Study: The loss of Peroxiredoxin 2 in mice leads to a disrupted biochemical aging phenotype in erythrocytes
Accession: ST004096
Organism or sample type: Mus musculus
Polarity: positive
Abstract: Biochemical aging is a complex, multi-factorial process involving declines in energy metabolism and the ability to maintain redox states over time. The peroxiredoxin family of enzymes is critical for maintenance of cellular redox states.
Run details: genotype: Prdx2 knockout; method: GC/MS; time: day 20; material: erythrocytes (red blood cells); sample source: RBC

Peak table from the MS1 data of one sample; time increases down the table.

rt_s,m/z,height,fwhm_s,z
589,282.2,7.4e4,1,-
589,341.0,6.6e4,2,-
590,118.8,7.3e4,2,-
590,331.1,3.0e5,2,1
590,209.1,8.6e4,3,-
590,269.1,9.8e4,1,-
590,252.1,8.2e4,2,-
590,195.2,7.6e4,2,-
590,347.2,1.1e5,1,1
590,346.3,7.9e4,2,-
590,119.3,7.3e4,2,-
591,74.1,2.1e5,1,-
591,131.2,1.7e5,1,-
591,72.2,1.5e5,2,-
591,146.1,1.2e5,1,-
591,133.0,1.0e5,3,-
591,66.1,9.2e4,1,-
591,203.2,8.8e4,2,-
591,128.3,8.7e4,2,-
591,100.1,7.0e4,1,-
591,114.0,6.8e4,1,-
591,127.2,6.6e4,1,-
591,75.1,3.2e5,2,-
591,245.2,2.1e5,1,1
591,154.4,1.4e5,1,-
591,128.1,1.4e5,2,-
591,126.2,9.4e4,1,-
591,204.3,7.3e4,2,-
591,59.1,6.7e4,2,-
591,130.1,6.5e4,2,-
591,77.1,1.1e5,2,-
591,299.2,1.0e5,2,-
591,145.4,7.6e4,2,-
591,315.2,8.8e4,1,1
593,76.9,7.2e4,1,-
594,208.2,1.2e5,7,-
594,299.2,1.2e5,1,1
595,429.0,1.9e5,2,1
595,281.2,1.7e5,2,-
595,355.1,1.6e5,2,1
